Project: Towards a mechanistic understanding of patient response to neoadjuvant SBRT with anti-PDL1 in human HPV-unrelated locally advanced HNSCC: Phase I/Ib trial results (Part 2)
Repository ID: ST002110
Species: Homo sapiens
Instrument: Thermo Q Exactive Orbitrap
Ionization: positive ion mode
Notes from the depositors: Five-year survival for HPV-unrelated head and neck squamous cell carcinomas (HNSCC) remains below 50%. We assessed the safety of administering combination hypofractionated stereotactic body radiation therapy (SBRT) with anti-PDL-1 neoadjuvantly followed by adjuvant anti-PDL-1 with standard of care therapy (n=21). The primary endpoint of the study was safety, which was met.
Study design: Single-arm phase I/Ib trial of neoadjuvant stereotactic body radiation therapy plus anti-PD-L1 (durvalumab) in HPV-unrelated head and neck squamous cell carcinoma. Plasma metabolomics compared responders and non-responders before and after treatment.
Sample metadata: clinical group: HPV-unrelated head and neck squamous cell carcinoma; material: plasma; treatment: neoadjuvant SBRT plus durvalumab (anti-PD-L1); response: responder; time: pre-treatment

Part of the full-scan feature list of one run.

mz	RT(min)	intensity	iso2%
145.033	1.97	5.6e4	-
151.111	1.97	5.3e4	-
480.115	1.97	5.0e4	-
207.137	1.97	4.2e4	-
466.329	1.97	3.9e4	-
83.042	1.97	3.9e4	-
83.081	1.97	3.3e4	-
584.277	1.97	3.1e4	-
815.691	1.97	3.1e4	-
224.988	1.97	3.1e4	-
809.585	1.97	3.0e4	-
365.159	1.98	4.5e5	-
214.180	1.98	1.4e5	-
290.139	1.98	1.4e5	-
300.289	1.98	1.0e5	-
794.605	1.98	9.9e4	-
227.164	1.98	5.8e4	-
835.604	1.98	5.6e4	-
209.153	1.98	4.2e4	-
240.231	1.98	4.0e4	-
145.041	1.98	3.4e4	-
423.288	1.98	3.3e4	-
125.096	1.98	2.2e4	-
304.299	2.00	1.7e5	-
258.279	2.00	4.8e4	-
277.128	2.00	2.6e4	-
398.326	2.00	6.1e4	-
352.225	2.00	1.6e4	-
85.061	2.00	1.2e4	-
733.612	2.00	1.0e4	-
448.341	2.01	5.9e4	-
272.258	2.01	5.5e4	-
136.022	2.01	2.8e4	-
268.154	2.01	2.3e4	-
743.576	2.01	1.7e4	-
125.000	2.01	7.7e3	-
212.019	2.02	7.3e4	-
256.299	2.02	4.9e4	-
228.195	2.03	3.8e5	-
480.344	2.03	8.4e4	-
440.276	2.03	2.3e4	-
633.374	2.03	1.8e4	-
815.693	2.03	1.0e4	-
107.070	2.03	8.6e3	-
277.200	2.03	8.4e3	-
250.177	2.03	3.0e4	-
88.076	2.04	1.3e4	-
450.320	2.04	3.1e5	6
426.321	2.04	2.4e5	-
373.273	2.04	2.0e5	-
400.342	2.04	1.7e5	-
432.310	2.04	1.7e5	-
355.262	2.04	1.1e5	-
467.347	2.04	1.0e5	-
414.299	2.04	6.8e4	-
472.303	2.04	4.1e4	-
391.284	2.04	3.2e4	-
378.240	2.04	2.2e4	-
481.348	2.04	2.0e4	-
233.110	2.04	1.5e4	-
131.956	2.04	9.8e3	-
402.357	2.05	6.5e4	-
279.093	2.05	5.7e4	-
332.331	2.05	4.4e4	-
283.237	2.05	2.0e4	-
129.958	2.05	1.8e4	-
806.566	2.05	1.7e4	-
213.146	2.05	1.5e4	-
548.370	2.05	1.3e4	-
426.357	2.06	1.3e5	-
324.159	2.06	8.7e4	-
251.127	2.07	3.8e4	-
591.316	2.07	2.8e4	-
305.222	2.07	1.2e4	-
225.196	2.09	3.6e4	-
811.667	2.09	3.0e4	-
781.554	2.09	2.8e4	-
593.332	2.09	1.9e4	-
510.354	2.09	1.8e4	-
184.073	2.09	1.7e4	-
326.377	2.09	1.4e4	-
824.504	2.09	1.1e4	-
158.154	2.10	1.6e5	-
623.342	2.10	1.2e5	-
393.285	2.10	9.6e4	-
640.368	2.10	8.3e4	-
209.153	2.10	5.4e4	-
371.326	2.10	2.6e4	-
645.324	2.10	2.3e4	-
299.182	2.10	5.9e3	-
241.227	2.10	1.4e4	-
415.211	2.11	1.8e5	-
432.237	2.11	1.6e5	-
460.268	2.11	2.3e4	-
438.196	2.11	1.9e4	-
286.143	2.12	1.5e4	-
820.490	2.13	3.4e4	-
225.196	2.13	2.6e4	-
437.192	2.15	6.7e4	-
413.034	2.15	6.0e4	-
